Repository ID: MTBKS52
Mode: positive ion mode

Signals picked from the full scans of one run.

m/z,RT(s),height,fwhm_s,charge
103.960,981,2.5e1,22,-
700.640,981,2.1e1,7,-
586.531,981,2.0e1,5,-
580.584,981,6.0e1,11,-
608.616,981,5.4e1,5,-
494.473,981,1.9e1,4,-
689.649,981,1.7e1,5,-
186.986,981,1.6e1,3,-
604.587,982,4.9e1,15,-
582.596,982,4.3e1,6,-
569.585,982,2.2e1,5,-
538.542,982,4.7e1,7,-
565.548,982,3.9e1,10,-
554.570,982,3.8e1,4,-
595.597,982,3.6e1,4,-
512.515,982,2.5e1,8,-
704.702,982,1.7e1,6,-
651.656,983,3.2e1,8,-
702.697,983,2.6e1,6,-
139.995,983,2.4e1,13,-
680.662,983,2.4e1,2,-
170.101,983,1.7e1,12,-
608.607,983,5.6e1,5,-
590.560,983,5.0e1,15,-
634.627,983,4.6e1,3,-
602.567,983,3.9e1,7,-
647.618,983,3.7e1,7,-
654.648,983,2.7e1,4,-
611.618,983,2.6e1,5,-
581.585,983,2.6e1,6,-
612.693,983,1.5e1,3,-
217.106,983,1.4e1,6,-
310.321,983,1.1e1,5,-
650.644,984,4.6e1,7,-
676.664,984,3.7e1,5,-
547.487,984,1.6e1,6,-
521.488,984,1.5e1,5,-
721.382,984,4.8e1,3,-
102.134,984,3.1e1,4,-
243.889,984,2.4e1,6,-
537.521,984,2.3e1,7,-
732.730,984,1.3e1,8,-
497.472,984,1.2e1,5,-
729.689,984,9.1e0,6,-
648.635,985,3.9e1,4,-
621.611,985,3.8e1,12,-
616.592,985,3.4e1,3,-
143.963,985,2.9e1,12,-
691.670,985,2.4e1,7,-
615.557,985,2.3e1,11,-
111.526,985,1.6e1,4,-
171.161,985,9.1e0,4,-
644.615,985,3.3e1,9,-
627.561,985,2.3e1,4,-
139.989,985,2.2e1,8,-
546.514,985,1.9e1,6,-
622.631,986,4.7e1,4,-
664.669,986,3.8e1,6,-
662.657,986,3.5e1,5,-
656.629,986,2.8e1,5,-
522.514,986,2.8e1,4,-
413.277,986,2.2e1,7,-
491.427,986,9.1e0,5,-
551.533,986,3.4e1,6,-
583.586,986,2.5e1,7,-
217.115,986,2.4e1,4,-
667.619,986,2.2e1,3,-
584.613,986,1.5e1,6,-
594.602,987,5.6e1,15,-
157.091,987,1.1e1,7,-
517.466,987,1.0e1,6,-
393.306,987,9.1e0,5,-
619.597,987,3.3e1,6,-
540.552,987,3.3e1,4,-
273.173,987,3.0e1,12,-
589.541,987,2.6e1,7,-
679.661,987,1.9e1,4,-
576.549,988,3.7e1,5,-
554.567,988,3.5e1,4,-
574.541,988,3.3e1,5,-
637.636,988,3.1e1,4,-
716.696,988,2.0e1,3,-
113.018,988,9.2e0,6,-
624.644,988,4.4e1,4,-
646.635,988,3.8e1,4,-
645.609,988,2.8e1,9,-
656.614,988,2.5e1,6,-
608.620,989,4.5e1,4,-
603.562,989,2.7e1,9,-
601.540,989,1.8e1,4,-
339.343,989,1.5e1,4,-
140.995,989,1.3e1,4,-
538.541,989,4.1e1,3,-
112.021,989,3.7e1,8,-
635.609,989,3.2e1,4,-
522.500,989,2.6e1,3,-
679.677,989,2.2e1,4,-
215.126,989,2.2e1,3,-
671.608,989,2.1e1,3,-
558.484,989,1.5e1,4,-
